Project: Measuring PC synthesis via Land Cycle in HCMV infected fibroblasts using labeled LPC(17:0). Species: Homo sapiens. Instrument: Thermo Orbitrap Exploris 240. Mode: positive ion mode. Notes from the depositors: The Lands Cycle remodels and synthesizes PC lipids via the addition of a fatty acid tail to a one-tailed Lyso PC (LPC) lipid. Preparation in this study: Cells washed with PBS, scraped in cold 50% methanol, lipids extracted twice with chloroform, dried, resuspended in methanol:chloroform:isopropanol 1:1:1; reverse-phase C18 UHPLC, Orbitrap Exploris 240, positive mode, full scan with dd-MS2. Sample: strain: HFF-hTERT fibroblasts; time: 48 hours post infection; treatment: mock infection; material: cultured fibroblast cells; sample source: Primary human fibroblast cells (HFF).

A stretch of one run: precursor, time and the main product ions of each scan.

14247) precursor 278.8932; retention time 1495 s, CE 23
mass	Height
174.0412	100
133.0055	100
103.9770	93

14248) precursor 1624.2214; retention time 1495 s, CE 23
mass	Height
999.4926	100
1330.2153	93
213.3343	89
655.9664	88
393.7532	88
222.5036	84
564.6403	83
252.0188	78
167.9776	68

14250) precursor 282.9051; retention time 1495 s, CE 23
mass	Height
88.9644	100
68.0572	99

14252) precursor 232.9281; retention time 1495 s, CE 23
mass	Height
99.8831	100
128.8418	96

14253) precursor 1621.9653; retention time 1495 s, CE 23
mass	Height
1621.9680	100
502.9691	26
186.5989	24
748.1027	23
646.9000	23
195.6990	20

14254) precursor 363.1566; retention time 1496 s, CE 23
mass	Height
363.1569	100
233.0546	26
202.0888	19
337.0186	14
356.4107	12
290.0529	12
294.8793	12

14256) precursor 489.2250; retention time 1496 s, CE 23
mass	Height
489.2246	100
67.0979	7
306.8211	6
82.0894	5

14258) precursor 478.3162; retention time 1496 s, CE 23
mass	Height
73.0616	100
407.3706	98
240.0605	95
209.7676	90
201.8358	89

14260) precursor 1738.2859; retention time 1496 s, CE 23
mass	Height
624.9824	100
488.2543	95
210.7190	94
236.6677	92
1428.4851	91
186.2107	81

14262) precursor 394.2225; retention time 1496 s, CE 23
mass	Height
391.2743	100
326.8343	85
309.9798	83
166.1064	73
56.0610	72

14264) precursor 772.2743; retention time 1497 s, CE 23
mass	Height
295.1067	100
276.0091	97
221.0841	96
332.3348	95
770.2427	92

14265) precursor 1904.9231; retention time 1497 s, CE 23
mass	Height
1224.5336	100
788.8240	96
530.3198	95
668.7113	88
1889.8717	87
402.6649	83
696.9555	83
538.1225	82
154.7041	76
234.5916	72

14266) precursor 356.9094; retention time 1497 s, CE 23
mass	Height
157.0328	100
186.2333	79
96.0451	74

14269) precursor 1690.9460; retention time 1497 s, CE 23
mass	Height
165.0421	100
890.0312	99
439.4156	95
220.7296	90
1238.5869	89
557.6080	85
578.2186	84
899.3871	84
285.4642	79

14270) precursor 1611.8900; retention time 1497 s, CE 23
mass	Height
403.0718	100
682.3636	90
208.9866	81
857.2740	81
208.6299	80
183.4396	80
580.1104	78
312.0800	76
189.2231	74
621.5535	71

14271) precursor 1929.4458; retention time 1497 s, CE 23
mass	Height
336.6512	100
278.0694	92
315.0491	92
774.9073	91
215.7906	87
220.0883	87
273.9778	85
156.7765	82
366.2560	81
394.8478	79

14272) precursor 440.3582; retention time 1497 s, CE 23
mass	Height
72.0432	100
103.1042	94
104.0517	91
136.0504	85
287.0931	85
67.9651	79

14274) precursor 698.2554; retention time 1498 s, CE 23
mass	Height
295.1036	100
369.1220	88
239.0947	75
149.0449	32
341.7926	27

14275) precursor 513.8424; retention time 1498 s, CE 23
mass	Height
202.0655	100
228.9339	50
219.1940	48
89.0514	47
151.0961	46
122.9309	46
203.1734	42

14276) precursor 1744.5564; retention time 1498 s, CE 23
mass	Height
1456.3529	100
170.9588	95
168.2543	90
216.6952	89
709.7930	88
1688.4888	88
219.0111	88
451.4807	85
775.4482	82
214.2970	81

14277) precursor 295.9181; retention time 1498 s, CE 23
mass	Height
140.1418	100
184.8059	98
76.9830	96
239.7796	96
243.8156	91
191.2434	90
215.2140	81

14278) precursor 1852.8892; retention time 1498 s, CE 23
mass	Height
1483.3971	100
828.2062	93
1061.2157	93
1285.4111	91
1323.2706	91
1201.6552	90
169.8286	90
318.2545	89
209.0148	87
559.9633	86

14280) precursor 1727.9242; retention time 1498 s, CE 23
mass	Height
1496.6696	100
1549.0330	99
704.3033	98
1054.3776	92
156.2682	90
363.2231	87
198.1865	82

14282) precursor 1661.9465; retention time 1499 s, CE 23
mass	Height
1512.1477	100
634.5201	96
226.8017	94
468.8838	84
856.8365	82
211.2320	80
213.2205	76
239.3813	73
250.5079	73
790.7650	71

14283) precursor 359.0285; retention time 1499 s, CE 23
mass	Height
335.0577	100
146.8378	96
210.1512	82
62.8931	78

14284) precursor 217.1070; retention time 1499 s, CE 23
mass	Height
217.1085	100
155.0705	33
108.0155	19

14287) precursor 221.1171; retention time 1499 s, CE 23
mass	Height
221.1171	100
90.9766	44
199.0027	8
195.7649	7
160.9048	7
91.9639	6

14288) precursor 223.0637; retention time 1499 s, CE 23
mass	Height
223.0638	100
207.3310	13
98.9750	12
53.6745	12
53.4936	11
88.2286	10
149.3451	10

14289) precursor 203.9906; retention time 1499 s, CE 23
mass	Height
203.9905	100
88.9781	12
141.1345	9
101.0700	9
52.9126	8

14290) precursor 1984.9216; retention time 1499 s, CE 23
mass	Height
1346.7061	100
781.8937	91
284.3499	89
246.6415	89
152.4101	84
230.4828	80
